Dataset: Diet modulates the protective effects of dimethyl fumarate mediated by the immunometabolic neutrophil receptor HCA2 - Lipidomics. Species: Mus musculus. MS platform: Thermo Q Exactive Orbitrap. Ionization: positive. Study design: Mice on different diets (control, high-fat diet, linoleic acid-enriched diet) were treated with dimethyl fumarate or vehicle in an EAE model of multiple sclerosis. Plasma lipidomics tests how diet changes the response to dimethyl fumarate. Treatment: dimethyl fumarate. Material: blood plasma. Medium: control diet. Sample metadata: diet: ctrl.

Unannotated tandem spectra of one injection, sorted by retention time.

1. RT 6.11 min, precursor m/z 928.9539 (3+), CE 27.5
2468.4956 / 126
1303.3829 / 100
433.4641 / 81
423.5539 / 79
402.6486 / 71
310.2832 / 183
309.2791 / 1000
307.2639 / 103
297.8869 / 71
195.1252 / 58

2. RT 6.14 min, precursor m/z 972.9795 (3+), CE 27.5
1456.5042 / 59
825.2214 / 63
680.4765 / 52
345.9367 / 55
310.2844 / 170
309.2798 / 1000
259.8172 / 43

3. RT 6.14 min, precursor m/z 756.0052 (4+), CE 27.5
1294.2015 / 171
989.8063 / 219
968.4904 / 168
808.3426 / 188
775.1207 / 164
754.4998 / 161
554.2878 / 158
310.2829 / 170
309.2791 / 1000
259.3625 / 128

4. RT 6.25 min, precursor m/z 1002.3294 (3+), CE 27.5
884.3133 / 68
344.4724 / 47
343.2201 / 59
310.2825 / 171
309.2792 / 1000
306.2476 / 47

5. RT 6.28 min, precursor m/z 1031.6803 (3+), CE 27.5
1693.1678 / 116
1568.0665 / 124
310.2829 / 181
309.2800 / 1000
218.4083 / 69

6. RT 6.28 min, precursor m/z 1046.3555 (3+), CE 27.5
1747.1598 / 155
1431.7308 / 147
1319.0935 / 147
524.3364 / 141
403.0870 / 118
318.2743 / 92
309.2793 / 1000
308.9492 / 97
248.1208 / 97

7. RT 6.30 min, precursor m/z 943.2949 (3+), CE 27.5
879.4818 / 61
657.9140 / 62
587.6075 / 58
502.0316 / 67
310.2845 / 188
309.2795 / 1000
287.9977 / 51
276.1970 / 55
245.6780 / 48
196.7569 / 45

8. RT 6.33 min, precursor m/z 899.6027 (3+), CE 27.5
1802.2418 / 152
1777.4646 / 147
1488.4951 / 159
527.2132 / 120
431.0036 / 126
386.3616 / 108
310.2826 / 138
309.2797 / 1000
241.4693 / 103
192.0830 / 88

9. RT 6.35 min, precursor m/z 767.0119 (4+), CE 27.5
987.6788 / 249
854.4249 / 237
437.5902 / 239
415.1275 / 224
397.2856 / 212
324.0428 / 181
309.2799 / 1000
260.6474 / 196

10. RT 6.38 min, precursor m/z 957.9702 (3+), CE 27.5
1285.7012 / 74
552.0241 / 71
511.4652 / 52
509.2679 / 56
497.7146 / 50
310.2839 / 177
309.2794 / 1000
240.3431 / 46

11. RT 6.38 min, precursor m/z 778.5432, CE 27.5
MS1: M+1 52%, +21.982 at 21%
309.2796 / 72
184.0739 / 1000
133.0864 / 70
91.9490 / 50
89.0602 / 41

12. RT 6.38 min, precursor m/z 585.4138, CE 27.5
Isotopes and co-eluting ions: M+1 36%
585.4140 / 1000
545.6321 / 129
494.1023 / 146
473.1239 / 161
464.4553 / 141
416.8167 / 117
283.7733 / 143
91.9496 / 485

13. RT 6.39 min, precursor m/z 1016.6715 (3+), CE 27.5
1442.0438 / 115
1437.8873 / 123
1199.4027 / 98
933.2668 / 108
815.8145 / 96
574.5725 / 101
573.2034 / 102
567.8458 / 104
310.2823 / 141
309.2794 / 1000

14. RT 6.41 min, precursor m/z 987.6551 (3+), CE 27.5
1091.3688 / 67
1075.8394 / 67
582.2241 / 62
310.2833 / 168
309.2800 / 1000
305.6018 / 53
242.1490 / 40

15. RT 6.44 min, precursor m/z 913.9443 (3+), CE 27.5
934.7778 / 83
631.2439 / 90
535.4918 / 79
343.1521 / 75
325.8835 / 71
310.2835 / 202
309.2803 / 1000
207.7313 / 61

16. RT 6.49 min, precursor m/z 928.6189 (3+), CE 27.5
2447.1804 / 89
1457.7003 / 78
1333.1310 / 77
1296.2645 / 85
310.2838 / 159
309.2795 / 1000
247.7962 / 52
234.0569 / 58

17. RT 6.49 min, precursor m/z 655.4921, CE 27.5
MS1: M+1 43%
655.4908 / 1000
456.2654 / 99
187.7931 / 112
181.2322 / 95
128.9365 / 90
91.9502 / 183
83.9416 / 85

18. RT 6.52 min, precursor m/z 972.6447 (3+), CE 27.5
2791.3906 / 109
482.7895 / 72
354.6331 / 76
346.2419 / 68
310.2829 / 210
309.2797 / 1000
220.9542 / 71
213.6694 / 55
212.4410 / 59

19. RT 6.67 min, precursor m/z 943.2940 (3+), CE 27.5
2090.1206 / 103
1637.6781 / 105
1519.4292 / 93
1112.8579 / 85
768.1812 / 95
680.4603 / 103
659.6519 / 83
573.0132 / 90
310.2833 / 221
309.2795 / 1000

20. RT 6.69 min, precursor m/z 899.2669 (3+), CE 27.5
2094.2385 / 135
1003.5861 / 108
992.3915 / 104
656.2007 / 128
509.8734 / 95
456.5571 / 92
331.0186 / 83
310.2846 / 129
309.2802 / 1000
208.5428 / 78

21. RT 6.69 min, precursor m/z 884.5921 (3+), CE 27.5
1335.2412 / 212
1230.6455 / 171
1008.9691 / 163
890.9519 / 153
881.1144 / 154
588.6511 / 137
528.1108 / 131
310.2829 / 208
309.2803 / 1000
259.2692 / 133

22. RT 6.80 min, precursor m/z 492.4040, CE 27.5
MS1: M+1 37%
435.7246 / 486
331.3969 / 428
91.9544 / 739
91.9485 / 1000
52.9355 / 325
50.0395 / 283

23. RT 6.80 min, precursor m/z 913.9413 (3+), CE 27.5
1606.7524 / 149
869.9875 / 151
776.1239 / 132
385.5899 / 132
310.2838 / 191
309.2794 / 1000
195.8318 / 97

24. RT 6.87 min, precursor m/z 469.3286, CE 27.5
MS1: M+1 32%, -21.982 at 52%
329.1726 / 1000
189.0164 / 378
91.9499 / 399

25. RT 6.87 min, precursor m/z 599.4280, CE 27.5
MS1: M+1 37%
599.4301 / 1000
522.1036 / 70
423.2828 / 67
333.8908 / 68
204.8333 / 72
91.9500 / 280

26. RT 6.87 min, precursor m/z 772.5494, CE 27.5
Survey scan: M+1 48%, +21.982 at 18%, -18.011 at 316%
184.0740 / 1000
91.9494 / 58

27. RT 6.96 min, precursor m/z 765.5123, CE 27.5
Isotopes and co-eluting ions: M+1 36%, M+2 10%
697.5284 / 154
638.4529 / 594
514.4619 / 1000
443.1193 / 110
246.0483 / 118
184.0740 / 157
146.9821 / 129
102.0589 / 129
91.9515 / 124
86.0967 / 208

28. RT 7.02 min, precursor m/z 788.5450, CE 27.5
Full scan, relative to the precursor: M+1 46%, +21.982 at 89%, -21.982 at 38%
762.5826 / 44
720.2424 / 49
606.8204 / 46
502.2600 / 192
184.0740 / 147
148.0043 / 1000
91.9506 / 191
90.8599 / 45

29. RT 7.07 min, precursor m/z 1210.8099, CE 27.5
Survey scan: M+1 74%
722.9318 / 55
259.1944 / 74
259.1700 / 1000
203.1072 / 91
91.9521 / 145
90.9619 / 49

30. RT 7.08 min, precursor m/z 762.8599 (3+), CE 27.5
1148.8560 / 91
1017.8721 / 88
978.9542 / 88
918.4780 / 97
621.4908 / 210
481.2332 / 208
310.2824 / 215
309.2792 / 1000
184.0735 / 212
170.2312 / 55

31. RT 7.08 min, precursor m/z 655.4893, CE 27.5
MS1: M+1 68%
655.4863 / 1000
651.7066 / 141
494.4031 / 142
438.2380 / 147
393.4465 / 130
349.2217 / 148
311.1073 / 143
91.9512 / 444
53.9883 / 96

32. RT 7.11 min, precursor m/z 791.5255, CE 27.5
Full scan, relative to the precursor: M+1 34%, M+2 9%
723.5362 / 121
664.4716 / 510
540.4772 / 1000
146.9822 / 144
91.9514 / 105
86.0968 / 246
60.0526 / 49

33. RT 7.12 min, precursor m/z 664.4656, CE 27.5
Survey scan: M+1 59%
664.4576 / 356
569.2844 / 158
540.4735 / 1000
217.1375 / 156
146.9822 / 380
126.8804 / 143
126.0962 / 118
91.9529 / 407
59.9611 / 115
59.9161 / 119

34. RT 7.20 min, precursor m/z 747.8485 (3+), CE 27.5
1085.2106 / 87
832.1528 / 91
746.2812 / 92
389.8284 / 77
310.2831 / 191
309.2795 / 1000
253.3968 / 66
223.2896 / 66
184.0741 / 859

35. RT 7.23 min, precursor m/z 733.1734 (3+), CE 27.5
988.4209 / 108
908.9227 / 108
678.4472 / 101
508.7982 / 107
330.8280 / 74
310.2839 / 236
309.2800 / 1000
184.0738 / 316

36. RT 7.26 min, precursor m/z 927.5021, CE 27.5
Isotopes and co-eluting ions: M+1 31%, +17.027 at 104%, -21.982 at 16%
723.5456 / 543
664.4696 / 847
640.9167 / 197
540.4773 / 1000
321.9615 / 203
123.8851 / 189
97.1309 / 194
91.9491 / 634
86.0966 / 341

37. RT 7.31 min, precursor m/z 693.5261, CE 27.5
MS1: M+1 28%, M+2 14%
693.5311 / 1000
625.9058 / 79
409.2574 / 112
341.0045 / 72
304.8691 / 77
262.7509 / 69
212.0809 / 73
118.0476 / 65
115.9137 / 62
91.9515 / 346

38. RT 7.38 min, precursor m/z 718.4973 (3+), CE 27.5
657.2338 / 117
331.2427 / 95
310.2838 / 155
309.2797 / 1000
170.8873 / 72
159.4973 / 75

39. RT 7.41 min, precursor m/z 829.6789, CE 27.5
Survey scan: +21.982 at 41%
184.0739 / 1000
86.0966 / 55

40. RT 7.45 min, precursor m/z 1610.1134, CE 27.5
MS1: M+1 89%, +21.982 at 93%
908.6848 / 84
445.7830 / 70
442.2011 / 64
257.4313 / 52
184.0739 / 1000
149.6214 / 42

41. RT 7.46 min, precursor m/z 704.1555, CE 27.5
309.2792 / 75
186.0785 / 68
185.0772 / 146
184.0740 / 1000
91.9518 / 89
89.0599 / 65
86.0967 / 43

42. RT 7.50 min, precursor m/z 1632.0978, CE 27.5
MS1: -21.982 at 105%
1531.1763 / 355
1530.7323 / 317
1473.6300 / 361
783.7761 / 356
670.4914 / 578
669.4884 / 1000
620.4729 / 731
619.4696 / 882
326.4910 / 284
146.9816 / 587

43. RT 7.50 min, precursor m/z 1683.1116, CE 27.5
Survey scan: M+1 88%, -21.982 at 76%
1605.8817 / 309
843.7352 / 276
803.1803 / 272
738.7651 / 252
688.0684 / 234
670.4891 / 316
669.4908 / 1000
432.4311 / 219
155.2830 / 208
146.9820 / 226

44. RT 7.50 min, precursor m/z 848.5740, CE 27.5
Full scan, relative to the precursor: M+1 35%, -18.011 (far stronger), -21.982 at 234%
732.7805 / 237
719.0231 / 225
672.2710 / 269
665.5109 / 1000
521.2239 / 229
256.1207 / 261
184.0745 / 712
91.9542 / 531
91.9483 / 362
86.0966 / 261

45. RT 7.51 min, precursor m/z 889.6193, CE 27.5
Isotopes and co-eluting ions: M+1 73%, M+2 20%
627.7394 / 304
621.4692 / 396
604.9229 / 323
597.2247 / 318
541.9883 / 296
531.9410 / 345
184.0746 / 1000
146.9834 / 310
91.9544 / 877
91.9483 / 603

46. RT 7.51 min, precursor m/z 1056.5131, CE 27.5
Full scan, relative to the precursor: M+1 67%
852.5549 / 367
828.4076 / 172
813.3852 / 159
793.4743 / 325
778.0123 / 173
669.4899 / 1000
263.3252 / 153
146.9825 / 304
91.9493 / 610
86.0967 / 206

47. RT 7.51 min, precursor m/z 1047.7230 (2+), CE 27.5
1770.5854 / 387
1296.6766 / 331
1113.8776 / 260
387.4923 / 221
309.2795 / 1000
295.0065 / 213
185.9272 / 184
179.1260 / 190
177.1128 / 197
145.3817 / 177

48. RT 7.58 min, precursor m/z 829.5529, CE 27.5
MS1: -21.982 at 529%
646.4904 / 397
645.4752 / 93
466.9947 / 57
273.2827 / 48
250.1532 / 48
184.0741 / 1000
147.9857 / 49
146.9823 / 601
91.9491 / 94
86.0967 / 228

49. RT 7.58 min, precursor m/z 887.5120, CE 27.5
819.7130 / 431
669.3694 / 386
619.4669 / 1000
585.3097 / 383
475.4546 / 349
146.9824 / 525
91.9521 / 863

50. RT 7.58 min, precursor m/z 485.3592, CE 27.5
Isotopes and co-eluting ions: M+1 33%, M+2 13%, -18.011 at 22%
485.3608 / 1000
434.3828 / 276
193.1479 / 276
157.0104 / 307
91.9530 / 502
91.9484 / 282
60.0063 / 260

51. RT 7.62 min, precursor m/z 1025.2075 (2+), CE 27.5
1479.4967 / 111
1271.0560 / 104
758.7699 / 108
739.9630 / 117
734.6745 / 101
604.2225 / 114
440.7776 / 95
405.8505 / 90
310.2845 / 163
309.2794 / 1000

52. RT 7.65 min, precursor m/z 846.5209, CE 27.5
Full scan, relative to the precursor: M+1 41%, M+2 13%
778.5385 / 285
719.4647 / 316
595.4718 / 844
573.4901 / 252
465.2393 / 43
146.9822 / 1000
91.9512 / 80
86.0967 / 372

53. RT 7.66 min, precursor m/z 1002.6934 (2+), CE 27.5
1247.7844 / 97
309.2794 / 1000

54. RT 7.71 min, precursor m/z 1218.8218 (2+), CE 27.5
1524.3276 / 274
1187.4402 / 240
1125.9050 / 255
1041.0439 / 255
769.4813 / 376
669.4869 / 328
645.4842 / 1000
619.4759 / 354
595.4769 / 279
474.5072 / 279

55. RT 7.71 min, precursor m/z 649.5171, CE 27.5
541.3524 / 684
223.8076 / 597
180.8833 / 589
105.0707 / 599
95.0858 / 556
91.9530 / 1000
84.0122 / 517
83.0857 / 528
69.0736 / 536
67.0547 / 965

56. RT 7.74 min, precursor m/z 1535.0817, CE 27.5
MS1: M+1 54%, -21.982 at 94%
1020.8856 / 161
779.5438 / 276
778.5327 / 438
720.4610 / 369
719.4608 / 398
620.3291 / 164
596.4753 / 723
595.4717 / 900
574.4892 / 178
146.9821 / 1000

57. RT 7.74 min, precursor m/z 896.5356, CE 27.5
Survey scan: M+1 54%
828.5546 / 158
769.4798 / 252
645.4871 / 1000
623.5046 / 96
337.2744 / 46
146.9822 / 496
91.9507 / 74
86.0966 / 251

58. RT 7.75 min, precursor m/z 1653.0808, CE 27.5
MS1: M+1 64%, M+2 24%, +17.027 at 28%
829.5710 / 197
828.5482 / 257
778.5413 / 281
769.4843 / 208
720.4698 / 194
719.4662 / 207
646.4948 / 479
645.4894 / 1000
595.4727 / 394
146.9822 / 558

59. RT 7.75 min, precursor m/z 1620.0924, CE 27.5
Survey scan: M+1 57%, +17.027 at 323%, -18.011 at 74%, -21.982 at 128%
1036.6826 / 303
965.4311 / 286
769.4849 / 373
737.7924 / 246
689.1823 / 286
646.4922 / 255
645.4858 / 1000
607.2323 / 229
596.4722 / 264
146.9813 / 344

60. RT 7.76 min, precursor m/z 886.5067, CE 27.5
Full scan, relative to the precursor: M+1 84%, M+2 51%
828.5488 / 181
769.4822 / 281
645.4899 / 1000
623.5082 / 163
147.9820 / 93
146.9823 / 442
120.8702 / 95
91.9528 / 428
86.0966 / 369

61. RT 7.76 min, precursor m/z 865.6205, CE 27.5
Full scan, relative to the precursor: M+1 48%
765.5656 / 194
637.5012 / 188
438.8571 / 186
184.0736 / 1000
91.9530 / 788
91.9472 / 349
73.9052 / 164

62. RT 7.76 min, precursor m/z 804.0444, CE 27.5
620.4755 / 66
184.0739 / 1000
146.9820 / 76
86.0966 / 73

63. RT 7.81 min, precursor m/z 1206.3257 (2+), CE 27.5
829.5645 / 165
828.5499 / 404
779.5435 / 92
778.5333 / 264
770.4877 / 209
769.4797 / 491
719.4655 / 182
646.4943 / 243
645.4876 / 1000
595.4731 / 359

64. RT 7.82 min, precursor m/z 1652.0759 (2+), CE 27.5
3086.0049 / 399
1782.3732 / 350
828.5557 / 917
818.1808 / 341
778.5312 / 553
773.9089 / 344
769.4819 / 833
719.4574 / 467
645.4889 / 1000
595.4760 / 797

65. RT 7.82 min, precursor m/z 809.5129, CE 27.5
186.0784 / 227
185.0776 / 334
184.0740 / 1000
86.0967 / 54

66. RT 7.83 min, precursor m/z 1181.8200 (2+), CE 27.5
978.7811 / 313
939.6265 / 320
918.6172 / 318
778.5464 / 484
645.4859 / 643
596.4734 / 754
595.4772 / 1000
592.2319 / 339
513.1591 / 354
193.5937 / 202

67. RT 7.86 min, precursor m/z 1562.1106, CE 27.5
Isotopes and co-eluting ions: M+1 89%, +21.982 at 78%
645.4879 / 106
184.0739 / 1000

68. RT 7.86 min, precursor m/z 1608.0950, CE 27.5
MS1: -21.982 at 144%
828.5535 / 204
770.4853 / 201
769.4874 / 289
744.4754 / 207
743.4664 / 375
646.4935 / 575
645.4863 / 909
620.4738 / 572
619.4718 / 1000
146.9824 / 622

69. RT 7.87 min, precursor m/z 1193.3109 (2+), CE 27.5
1315.7656 / 433
928.6558 / 396
801.6049 / 437
769.4778 / 452
743.4692 / 372
722.7686 / 390
645.4895 / 715
619.4745 / 1000
601.1016 / 395
595.4772 / 519

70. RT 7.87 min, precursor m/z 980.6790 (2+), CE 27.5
1900.1799 / 131
1899.5748 / 168
1249.6313 / 145
777.0887 / 119
515.2899 / 128
507.3869 / 101
483.2885 / 111
431.0105 / 110
310.2836 / 205
309.2796 / 1000

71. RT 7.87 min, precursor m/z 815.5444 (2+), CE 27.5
1063.5266 / 229
756.4716 / 270
632.4804 / 910
418.1960 / 224
231.5180 / 156
184.0743 / 1000
164.2207 / 140
163.6949 / 135
162.5842 / 130
146.9816 / 195

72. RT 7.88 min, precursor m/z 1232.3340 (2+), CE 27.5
1194.3781 / 473
1030.1937 / 456
646.4901 / 877
645.4888 / 1000
256.8793 / 300
227.8341 / 280

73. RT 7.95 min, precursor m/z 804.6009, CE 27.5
745.4803 / 81
621.4872 / 545
599.5052 / 168
465.2387 / 44
184.0739 / 359
146.9823 / 1000
95.0859 / 41
86.0967 / 369
81.0702 / 49

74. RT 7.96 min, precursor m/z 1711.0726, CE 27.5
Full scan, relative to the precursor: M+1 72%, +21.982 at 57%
1643.2417 / 273
804.5634 / 308
745.4863 / 441
646.4957 / 216
645.4874 / 262
621.4858 / 1000
599.5029 / 272
552.6870 / 202
542.7725 / 201
146.9819 / 402

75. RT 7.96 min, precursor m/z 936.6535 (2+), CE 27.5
1731.7183 / 141
1063.0938 / 128
853.8774 / 96
454.8857 / 93
363.6098 / 95
309.2791 / 1000
279.0048 / 80
210.9890 / 68
158.5620 / 60

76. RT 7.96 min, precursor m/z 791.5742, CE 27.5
608.4716 / 70
185.0780 / 125
184.0739 / 1000
146.9827 / 89
91.9533 / 104
86.0967 / 93

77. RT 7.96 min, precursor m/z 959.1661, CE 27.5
453.3531 / 150
377.0521 / 159
310.2830 / 317
309.2795 / 1000
160.8709 / 143
133.0865 / 402
91.9498 / 500
89.0600 / 382

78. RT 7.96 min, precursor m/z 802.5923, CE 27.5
743.4687 / 107
619.4713 / 1000
597.4880 / 107
487.2229 / 45
313.2744 / 91
184.0740 / 292
146.9822 / 935
95.0861 / 41
86.0967 / 518

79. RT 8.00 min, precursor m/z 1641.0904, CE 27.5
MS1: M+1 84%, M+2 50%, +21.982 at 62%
184.0739 / 1000

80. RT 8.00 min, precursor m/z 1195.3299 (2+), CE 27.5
805.5569 / 208
804.5544 / 501
746.4836 / 202
745.4807 / 487
622.4910 / 276
621.4869 / 1000
600.5086 / 51
599.5063 / 178
465.2405 / 43

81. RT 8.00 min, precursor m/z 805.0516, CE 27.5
745.4733 / 48
622.4921 / 118
621.4875 / 494
599.5048 / 125
465.2394 / 45
184.0739 / 284
146.9822 / 1000
91.9546 / 50
86.0967 / 353
81.0702 / 46

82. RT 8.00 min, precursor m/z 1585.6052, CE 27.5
804.5549 / 277
745.4814 / 407
622.4897 / 155
621.4880 / 1000
620.4792 / 110
619.4723 / 214
599.5070 / 240
198.0892 / 72
184.0741 / 239
146.9822 / 469

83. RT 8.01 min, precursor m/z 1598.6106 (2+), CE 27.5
2538.1636 / 225
1513.2209 / 250
828.5605 / 219
805.5536 / 237
804.5566 / 873
745.4851 / 617
645.4891 / 358
622.4959 / 280
621.4878 / 1000
599.5037 / 228

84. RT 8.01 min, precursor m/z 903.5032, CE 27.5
903.4958 / 162
762.1835 / 82
507.8057 / 68
507.7406 / 58
485.2045 / 71
305.0008 / 55
286.9912 / 1000
268.9818 / 61
109.1181 / 54
91.9511 / 465

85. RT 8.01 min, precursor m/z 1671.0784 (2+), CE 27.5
3209.9800 / 405
2412.9482 / 376
1747.0596 / 334
805.5622 / 431
804.5580 / 986
746.4915 / 349
745.4838 / 960
622.4932 / 334
621.4943 / 1000
621.2516 / 294

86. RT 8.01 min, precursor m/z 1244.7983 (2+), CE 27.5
1607.3419 / 397
804.5536 / 757
745.4797 / 691
621.4894 / 1000
382.2041 / 312
289.5842 / 272
235.0544 / 257

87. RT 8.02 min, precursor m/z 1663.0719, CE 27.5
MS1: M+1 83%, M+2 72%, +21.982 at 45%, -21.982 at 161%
1247.0299 / 91
1083.4602 / 88
804.5599 / 290
745.4799 / 383
622.4906 / 147
621.4882 / 1000
599.5110 / 144
595.4677 / 118
184.0739 / 269
146.9823 / 427

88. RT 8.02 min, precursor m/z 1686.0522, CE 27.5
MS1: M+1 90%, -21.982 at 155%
930.7794 / 143
805.5636 / 186
804.5566 / 389
746.4945 / 207
745.4867 / 548
646.0746 / 140
622.4928 / 505
621.4856 / 1000
599.5079 / 182
146.9819 / 722

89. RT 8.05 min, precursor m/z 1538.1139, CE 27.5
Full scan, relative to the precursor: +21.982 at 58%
185.0776 / 59
184.0740 / 1000

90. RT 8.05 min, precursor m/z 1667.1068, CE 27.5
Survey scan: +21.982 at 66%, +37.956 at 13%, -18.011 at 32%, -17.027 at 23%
782.5726 / 49
621.4916 / 40
184.0739 / 1000

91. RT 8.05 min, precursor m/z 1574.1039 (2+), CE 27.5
805.5536 / 528
804.5580 / 633
778.5357 / 301
746.4863 / 234
745.4835 / 488
719.4651 / 261
622.4903 / 497
621.4883 / 1000
608.4728 / 268
595.4733 / 311

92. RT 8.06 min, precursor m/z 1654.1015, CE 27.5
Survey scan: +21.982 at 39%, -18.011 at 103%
805.5535 / 282
804.5554 / 384
746.4918 / 244
745.4836 / 509
622.4918 / 642
621.4863 / 1000
599.5148 / 159
438.1363 / 136
184.0738 / 233
146.9819 / 514

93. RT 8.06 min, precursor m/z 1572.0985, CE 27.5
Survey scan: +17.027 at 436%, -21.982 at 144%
1508.9292 / 219
883.2962 / 212
745.4811 / 284
731.4658 / 320
621.4913 / 815
607.4682 / 1000
572.6237 / 206
507.7125 / 268
184.0738 / 504
146.9815 / 495

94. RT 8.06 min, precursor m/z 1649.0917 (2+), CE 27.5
1809.3806 / 205
834.5414 / 211
805.5598 / 285
804.5519 / 878
746.4858 / 227
745.4825 / 473
622.4974 / 420
621.4897 / 1000
599.5103 / 252
250.5663 / 130

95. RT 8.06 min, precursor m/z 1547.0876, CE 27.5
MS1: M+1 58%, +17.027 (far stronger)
1233.5985 / 100
1129.1320 / 100
705.6949 / 102
458.3687 / 88
446.9357 / 87
405.6164 / 71
365.1662 / 74
355.8456 / 76
316.0515 / 76
184.0741 / 1000

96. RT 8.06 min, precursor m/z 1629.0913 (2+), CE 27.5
3183.6125 / 421
2790.3501 / 344
1083.1547 / 355
861.5258 / 281
805.5540 / 478
804.5551 / 943
778.5308 / 324
745.4833 / 569
621.4896 / 1000
487.8310 / 324

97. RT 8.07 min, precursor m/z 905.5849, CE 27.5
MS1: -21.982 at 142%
544.0373 / 203
441.2289 / 220
91.9521 / 1000
70.9425 / 187

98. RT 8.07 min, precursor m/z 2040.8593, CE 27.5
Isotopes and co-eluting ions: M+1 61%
1049.8925 / 341
934.8433 / 406
892.9451 / 368
804.5551 / 601
745.4829 / 496
622.4935 / 409
621.4927 / 1000
237.0121 / 281
184.0736 / 271
146.9817 / 706

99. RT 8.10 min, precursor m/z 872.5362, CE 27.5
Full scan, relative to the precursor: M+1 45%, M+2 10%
804.5526 / 240
745.4811 / 349
621.4878 / 1000
599.5052 / 213
465.2395 / 57
146.9822 / 968
95.0859 / 42
86.0967 / 330
69.0538 / 50

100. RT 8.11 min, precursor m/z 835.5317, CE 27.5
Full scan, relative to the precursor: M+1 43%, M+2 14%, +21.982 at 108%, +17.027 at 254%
575.5007 / 99
573.6227 / 51
313.2746 / 84
290.8822 / 41
186.0786 / 183
185.0773 / 291
184.0740 / 1000
91.9527 / 168
86.0965 / 68
67.0547 / 45
